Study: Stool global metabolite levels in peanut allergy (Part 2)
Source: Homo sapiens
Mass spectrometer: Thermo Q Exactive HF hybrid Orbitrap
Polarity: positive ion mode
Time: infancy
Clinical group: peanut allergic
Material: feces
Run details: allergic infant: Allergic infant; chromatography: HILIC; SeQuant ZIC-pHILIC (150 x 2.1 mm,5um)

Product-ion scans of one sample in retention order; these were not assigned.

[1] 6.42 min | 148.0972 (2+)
| m/z | rel. int. |
|---|---|
| 131.0705 | 100 |
| 113.0599 | 48 |
| 130.0870 | 38 |
| 67.0551 | 28 |
| 85.0656 | 25 |
| 95.0499 | 11 |
| 77.9041 | 10 |
| 85.1410 | 10 |
| 93.4856 | 9 |
| 69.0709 | 9 |
| 71.0501 | 8 |
| 85.1467 | 8 |
| 85.1791 | 8 |
| 81.4024 | 8 |
| 81.4374 | 8 |
| 148.0972 | 8 |
| 93.4426 | 7 |
| 81.4283 | 7 |
| 85.2201 | 6 |
| 89.2433 | 6 |
| 74.6870 | 6 |
| 81.4837 | 6 |
| 89.1502 | 6 |
| 103.0635 | 6 |
| 98.0991 | 6 |
| 86.3597 | 6 |
| 98.0520 | 6 |
| 77.9363 | 6 |

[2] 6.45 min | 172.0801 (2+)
| m/z | rel. int. |
|---|---|
| 172.0804 | 100 |
| 126.0915 | 37 |
| 126.0751 | 23 |
| 97.0717 | 20 |
| 96.0701 | 6 |
| 98.0798 | 4 |
| 125.0714 | 4 |
| 84.0814 | 4 |
| 83.0738 | 4 |
| 96.0640 | 3 |
| 95.0612 | 2 |
| 154.0864 | 1 |
| 82.0484 | 1 |
| 85.8683 | 1 |
| 144.1016 | 1 |

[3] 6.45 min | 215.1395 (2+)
| m/z | rel. int. |
|---|---|
| 70.0659 | 100 |
| 215.1391 | 52 |
| 116.0710 | 21 |
| 72.0816 | 11 |

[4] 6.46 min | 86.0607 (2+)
| m/z | rel. int. |
|---|---|
| 86.0607 | 100 |
| 69.0343 | 6 |
| 78.5023 | 1 |
| 78.6776 | 1 |
| 77.7614 | 1 |
| 81.9771 | 1 |
| 82.0051 | 1 |
| 82.0851 | 1 |
| 66.4086 | 1 |
| 78.4817 | 1 |
| 72.0976 | 1 |
| 81.9904 | 1 |
| 72.1452 | 1 |
| 82.0112 | 1 |
| 75.1510 | 1 |
| 72.2516 | 1 |
| 78.4028 | 1 |
| 72.0789 | 1 |
| 77.7518 | 1 |
| 90.0211 | 1 |
| 78.4678 | 1 |
| 78.4569 | 1 |
| 78.4501 | 1 |
| 98.7841 | 1 |
| 69.0711 | 1 |

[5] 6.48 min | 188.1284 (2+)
| m/z | rel. int. |
|---|---|
| 188.1280 | 100 |
| 81.0342 | 88 |
| 140.0706 | 77 |
| 110.0604 | 50 |
| 152.0706 | 40 |
| 170.1174 | 39 |
| 170.0814 | 37 |
| 55.0551 | 20 |
| 88.0764 | 16 |
| 82.0658 | 15 |
| 101.0602 | 13 |
| 98.0605 | 11 |
| 128.0707 | 11 |
| 84.0452 | 10 |
| 152.1073 | 10 |
| 124.0757 | 10 |
| 70.0660 | 8 |
| 83.0497 | 7 |
| 111.0442 | 6 |
| 72.0452 | 6 |
| 100.0761 | 5 |
| 53.0394 | 5 |
| 129.0546 | 5 |
| 60.0452 | 4 |
| 59.0500 | 4 |
| 142.0859 | 4 |
| 86.0607 | 4 |
| 69.0342 | 3 |

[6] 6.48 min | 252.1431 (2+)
| m/z | rel. int. |
|---|---|
| 182.6278 | 100 |
| 85.0290 | 59 |
| 161.6046 | 38 |
| 338.2329 | 22 |
| 162.1126 | 20 |
| 148.5966 | 19 |
| 81.0706 | 16 |
| 60.0816 | 13 |
| 79.0550 | 12 |
| 154.5963 | 12 |
| 93.0707 | 11 |
| 67.0553 | 9 |
| 105.0011 | 9 |
| 58.9961 | 8 |
| 169.6204 | 7 |
| 91.0551 | 7 |
| 284.1861 | 7 |
| 144.1023 | 7 |
| 168.6128 | 7 |
| 55.0553 | 7 |
| 105.0708 | 6 |
| 272.1857 | 6 |
| 107.0860 | 5 |
| 119.0861 | 5 |
| 221.1544 | 3 |
| 149.6050 | 3 |
| 243.1379 | 3 |
| 88.0401 | 3 |

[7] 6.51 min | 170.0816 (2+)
| m/z | rel. int. |
|---|---|
| 110.0604 | 100 |
| 124.0760 | 60 |
| 152.0706 | 43 |
| 170.0809 | 34 |
| 84.0451 | 30 |
| 82.0659 | 29 |
| 87.0447 | 20 |
| 128.0712 | 13 |
| 83.0498 | 8 |
| 81.0342 | 7 |
| 111.0445 | 6 |
| 70.0659 | 6 |
| 96.0814 | 6 |
| 100.0761 | 5 |
| 86.0607 | 5 |
| 80.0502 | 2 |
| 65.0396 | 2 |
| 55.0551 | 2 |
| 69.0344 | 2 |

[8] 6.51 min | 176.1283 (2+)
| m/z | rel. int. |
|---|---|
| 130.0865 | 100 |
| 70.0659 | 47 |
| 71.0499 | 42 |
| 130.1228 | 25 |
| 134.0813 | 23 |
| 88.0763 | 22 |
| 130.0657 | 9 |
| 176.1283 | 8 |
| 116.0710 | 3 |
| 158.0815 | 3 |
| 112.0761 | 3 |
| 117.0552 | 2 |
| 74.0609 | 2 |

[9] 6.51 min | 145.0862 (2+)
| m/z | rel. int. |
|---|---|
| 81.0706 | 100 |
| 127.0757 | 52 |
| 109.0651 | 25 |
| 121.9664 | 15 |
| 62.9299 | 9 |
| 79.0549 | 7 |
| 85.3647 | 3 |
| 78.1025 | 3 |
| 85.2849 | 3 |
| 85.2906 | 3 |
| 89.3817 | 3 |
| 86.3620 | 2 |
| 81.5676 | 2 |
| 81.5974 | 2 |
| 93.6900 | 2 |
| 131.3311 | 2 |
| 78.1262 | 2 |
| 96.2253 | 2 |
| 89.2041 | 2 |
| 85.2125 | 2 |
| 78.0887 | 2 |
| 151.7047 | 2 |
| 78.1112 | 2 |
| 78.0602 | 2 |
| 108.6604 | 2 |
| 85.1988 | 2 |
| 78.0973 | 2 |

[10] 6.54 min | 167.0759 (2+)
| m/z | rel. int. |
|---|---|
| 167.0761 | 100 |
| 150.0502 | 11 |
| 125.0548 | 6 |
| 124.0512 | 2 |
| 143.0654 | 1 |
| 55.0302 | 1 |
| 149.0462 | 1 |
| 69.0456 | 1 |
| 108.0282 | 1 |
| 97.0596 | 1 |
| 95.0442 | 1 |
| 81.7045 | 1 |
| 85.5658 | 1 |
| 85.5853 | 1 |
| 85.6133 | 1 |

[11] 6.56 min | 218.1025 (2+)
| m/z | rel. int. |
|---|---|
| 144.0656 | 100 |
| 126.0553 | 58 |
| 200.0921 | 46 |
| 174.1028 | 40 |
| 74.0609 | 38 |
| 218.1020 | 30 |
| 97.0291 | 28 |
| 172.0970 | 26 |
| 182.0814 | 26 |
| 84.0815 | 22 |
| 170.0811 | 22 |
| 80.0502 | 16 |
| 81.0346 | 5 |
| 85.0293 | 5 |
| 96.0449 | 5 |
| 82.0659 | 5 |
| 57.0344 | 4 |
| 98.0610 | 4 |
| 144.1026 | 4 |
| 85.4189 | 4 |
| 70.0662 | 4 |
| 55.0552 | 3 |
| 78.2585 | 3 |
| 128.0714 | 3 |
| 96.2238 | 3 |
| 87.0892 | 3 |
| 121.7866 | 3 |
| 78.0638 | 3 |

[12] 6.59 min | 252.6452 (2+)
| m/z | rel. int. |
|---|---|
| 183.1297 | 100 |
| 85.0291 | 46 |
| 162.1056 | 29 |
| 161.6047 | 20 |
| 182.6277 | 19 |
| 339.2363 | 17 |
| 81.0709 | 16 |
| 79.0550 | 11 |
| 60.0818 | 10 |
| 67.0551 | 8 |
| 149.0986 | 8 |
| 93.0705 | 8 |
| 55.0551 | 5 |
| 86.0326 | 5 |
| 163.1160 | 5 |
| 169.1137 | 5 |
| 148.5968 | 4 |
| 105.0010 | 4 |
| 91.0548 | 4 |
| 155.0989 | 4 |
| 170.1230 | 4 |
| 88.0397 | 4 |
| 86.9907 | 4 |
| 92.0586 | 4 |
| 137.0460 | 4 |
| 285.1891 | 3 |
| 383.2560 | 3 |
| 86.3619 | 3 |

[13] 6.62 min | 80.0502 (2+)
| m/z | rel. int. |
|---|---|
| 80.0502 | 100 |
| 53.0395 | 1 |

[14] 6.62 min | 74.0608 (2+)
| m/z | rel. int. |
|---|---|
| 74.0609 | 100 |
| 56.0504 | 82 |
| 57.0344 | 43 |
| 85.3420 | 2 |
| 86.3588 | 2 |
| 81.5934 | 2 |

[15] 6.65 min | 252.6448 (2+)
| m/z | rel. int. |
|---|---|
| 183.1296 | 100 |
| 85.0291 | 49 |
| 162.1054 | 35 |
| 182.6282 | 29 |
| 339.2351 | 18 |
| 81.0705 | 17 |
| 149.0983 | 15 |
| 161.6050 | 15 |
| 60.0816 | 13 |
| 155.0984 | 10 |
| 86.0325 | 9 |
| 55.0551 | 8 |
| 170.1220 | 8 |
| 169.1140 | 8 |
| 79.0551 | 7 |
| 58.9960 | 7 |
| 93.0704 | 7 |
| 222.1562 | 7 |
| 67.0551 | 6 |
| 91.0549 | 4 |
| 338.2321 | 4 |
| 105.0008 | 4 |
| 148.5968 | 4 |
| 285.1887 | 3 |
| 88.0400 | 3 |
| 58.0661 | 3 |
| 107.0859 | 3 |
| 243.6398 | 3 |

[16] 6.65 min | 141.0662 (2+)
| m/z | rel. int. |
|---|---|
| 95.0610 | 100 |
| 141.0660 | 27 |
| 68.0506 | 4 |

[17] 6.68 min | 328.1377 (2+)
| m/z | rel. int. |
|---|---|
| 120.0659 | 100 |
| 178.0864 | 97 |
| 70.0659 | 90 |
| 310.1302 | 61 |
| 132.0809 | 56 |
| 209.0922 | 46 |
| 328.1407 | 44 |
| 181.0972 | 40 |
| 84.0451 | 33 |
| 116.0709 | 21 |
| 102.0555 | 20 |
| 130.0653 | 19 |
| 74.0609 | 16 |
| 292.1183 | 16 |
| 120.0803 | 13 |
| 105.0703 | 13 |
| 56.0504 | 10 |
| 91.0550 | 8 |
| 264.1231 | 8 |
| 166.0858 | 7 |
| 103.0548 | 6 |
| 117.0577 | 5 |
| 115.0546 | 5 |

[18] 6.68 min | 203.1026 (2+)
| m/z | rel. int. |
|---|---|
| 130.0501 | 100 |
| 84.0451 | 67 |
| 147.0766 | 23 |
| 129.0659 | 16 |
| 186.0764 | 14 |
| 74.0610 | 8 |
| 83.0612 | 7 |
| 86.0606 | 3 |
| 57.0344 | 3 |
| 185.0928 | 2 |
| 157.0977 | 2 |
| 81.6917 | 2 |
| 78.1493 | 2 |
| 101.0712 | 2 |
| 93.8347 | 2 |
| 96.0448 | 2 |
| 85.4031 | 2 |
| 103.2980 | 2 |
| 77.9460 | 2 |
| 184.4921 | 2 |
| 81.6512 | 2 |

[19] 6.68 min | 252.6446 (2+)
| m/z | rel. int. |
|---|---|
| 183.1296 | 100 |
| 85.0291 | 48 |
| 162.1053 | 35 |
| 182.6283 | 19 |
| 161.6042 | 15 |
| 339.2367 | 14 |
| 81.0706 | 13 |
| 149.0982 | 11 |
| 86.0323 | 10 |
| 60.0817 | 10 |
| 93.0706 | 10 |
| 79.0550 | 9 |
| 169.1143 | 8 |
| 58.9960 | 7 |
| 338.2311 | 7 |
| 55.0552 | 6 |
| 155.0981 | 6 |
| 285.1884 | 6 |
| 91.0550 | 6 |
| 86.9905 | 6 |
| 163.1161 | 6 |
| 148.5966 | 6 |
| 105.0011 | 5 |
| 88.0405 | 5 |
| 300.3684 | 4 |
| 67.0552 | 3 |
| 107.0862 | 3 |
| 221.1540 | 3 |

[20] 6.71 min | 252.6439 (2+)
| m/z | rel. int. |
|---|---|
| 183.1295 | 100 |
| 85.0292 | 61 |
| 162.1052 | 36 |
| 339.2357 | 21 |
| 182.6282 | 17 |
| 60.0817 | 15 |
| 81.0708 | 15 |
| 93.0706 | 13 |
| 155.0971 | 12 |
| 79.0549 | 12 |
| 161.6051 | 12 |
| 149.0984 | 11 |
| 86.0324 | 11 |
| 58.9959 | 8 |
| 169.1140 | 8 |
| 55.0552 | 7 |
| 88.0401 | 7 |
| 383.2617 | 7 |
| 105.0011 | 6 |
| 285.1882 | 6 |
| 148.5966 | 6 |
| 91.0549 | 6 |
| 243.6399 | 6 |
| 163.1164 | 4 |
| 338.2317 | 4 |
| 154.5970 | 3 |
| 80.0584 | 3 |
| 78.0055 | 3 |

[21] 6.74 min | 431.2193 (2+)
| m/z | rel. int. |
|---|---|
| 431.2213 | 100 |
| 85.0291 | 37 |
| 251.1280 | 15 |
| 130.0864 | 7 |
| 60.0817 | 6 |
| 144.1020 | 6 |
| 79.0550 | 6 |
| 107.0859 | 4 |
| 121.1018 | 4 |
| 149.0963 | 3 |
| 167.1063 | 3 |
| 84.0815 | 3 |
| 93.0706 | 3 |
| 58.0661 | 2 |
| 91.0548 | 2 |
| 296.1855 | 2 |
| 122.0273 | 2 |
| 57.0344 | 2 |
| 105.0705 | 1 |

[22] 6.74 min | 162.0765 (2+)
| m/z | rel. int. |
|---|---|
| 84.0451 | 100 |
| 144.0657 | 57 |
| 116.0710 | 43 |
| 102.0556 | 36 |
| 120.0660 | 25 |
| 162.0764 | 20 |
| 74.0608 | 15 |
| 103.0394 | 14 |
| 56.0504 | 12 |
| 85.0293 | 8 |
| 60.0455 | 7 |
| 144.1025 | 7 |
| 60.0819 | 6 |
| 106.0505 | 5 |
| 127.0762 | 3 |
| 57.0345 | 3 |

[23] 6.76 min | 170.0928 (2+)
| m/z | rel. int. |
|---|---|
| 170.0929 | 100 |
| 100.0762 | 55 |
| 110.0605 | 22 |
| 142.0975 | 18 |
| 124.0759 | 15 |
| 82.0658 | 11 |
| 152.0709 | 11 |
| 84.0451 | 8 |
| 87.0447 | 5 |
| 56.0504 | 4 |
| 128.0712 | 3 |
| 111.0443 | 1 |
| 55.0552 | 1 |
| 74.0609 | 1 |
| 86.0617 | 1 |

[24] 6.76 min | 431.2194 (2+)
| m/z | rel. int. |
|---|---|
| 431.2213 | 100 |
| 85.0291 | 38 |
| 251.1278 | 15 |
| 130.0864 | 8 |
| 79.0550 | 6 |
| 60.0817 | 6 |
| 144.1020 | 6 |
| 121.1017 | 4 |
| 167.1071 | 3 |
| 93.0706 | 3 |
| 149.0963 | 3 |
| 107.0862 | 3 |
| 84.0815 | 3 |
| 122.0275 | 2 |
| 58.0661 | 2 |
| 296.1849 | 2 |
| 91.0548 | 2 |
| 57.0345 | 2 |
| 59.0739 | 1 |
| 148.0971 | 1 |
| 105.0706 | 1 |

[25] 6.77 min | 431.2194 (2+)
| m/z | rel. int. |
|---|---|
| 431.2213 | 100 |
| 85.0291 | 38 |
| 251.1279 | 16 |
| 130.0865 | 8 |
| 60.0817 | 7 |
| 79.0550 | 6 |
| 144.1019 | 5 |
| 121.1015 | 4 |
| 149.0962 | 4 |
| 107.0860 | 4 |
| 58.0660 | 3 |
| 167.1069 | 3 |
| 93.0706 | 3 |
| 296.1865 | 3 |
| 84.0815 | 3 |
| 91.0548 | 2 |
| 122.0272 | 2 |
| 57.0344 | 2 |
| 148.0968 | 1 |
| 95.0495 | 1 |
| 300.3663 | 1 |
| 105.0703 | 1 |
| 81.0706 | 1 |

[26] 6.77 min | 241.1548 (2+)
| m/z | rel. int. |
|---|---|
| 241.1548 | 100 |
| 58.0660 | 12 |
| 84.0815 | 6 |
| 70.0659 | 3 |
| 196.0965 | 1 |
| 98.0969 | 1 |
| 128.1073 | 1 |
| 168.1024 | 1 |
| 195.0840 | 1 |

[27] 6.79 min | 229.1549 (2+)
| m/z | rel. int. |
|---|---|
| 229.1549 | 100 |
| 70.0659 | 24 |
| 142.0863 | 7 |
| 169.0972 | 5 |
| 211.1087 | 5 |
| 110.0603 | 4 |
| 84.0451 | 3 |
| 116.0709 | 3 |
| 82.0660 | 3 |
| 96.0812 | 3 |
| 58.0660 | 3 |
| 60.0817 | 2 |
| 151.0871 | 2 |
| 114.0553 | 2 |
| 152.0706 | 2 |
| 118.0754 | 2 |
| 100.0763 | 1 |
| 68.0501 | 1 |
| 128.0710 | 1 |
| 109.0766 | 1 |
| 117.0744 | 1 |
| 114.0919 | 1 |
| 127.0865 | 1 |
| 124.0761 | 1 |

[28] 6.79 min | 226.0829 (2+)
| m/z | rel. int. |
|---|---|
| 112.0510 | 100 |
| 95.0247 | 9 |
| 190.0602 | 3 |
| 69.0455 | 3 |
| 226.0815 | 3 |

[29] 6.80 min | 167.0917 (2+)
| m/z | rel. int. |
|---|---|
| 75.0449 | 100 |
| 57.0344 | 83 |
| 121.0846 | 56 |
| 150.0500 | 39 |
| 93.0552 | 37 |
| 125.0550 | 19 |
| 87.0447 | 14 |
| 104.0584 | 10 |
| 131.0706 | 9 |
| 119.0706 | 8 |
| 149.0816 | 8 |
| 120.0814 | 8 |
| 124.0508 | 8 |
| 101.0608 | 5 |
| 70.0662 | 3 |
| 108.0283 | 2 |
| 149.0464 | 2 |
| 69.0457 | 2 |

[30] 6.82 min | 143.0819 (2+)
| m/z | rel. int. |
|---|---|
| 143.0816 | 100 |
| 81.0455 | 77 |
| 125.0712 | 68 |
| 95.0610 | 50 |
| 82.0532 | 4 |
| 78.6315 | 2 |
| 85.9387 | 2 |
| 54.0345 | 2 |
| 83.0609 | 2 |
| 138.5644 | 2 |
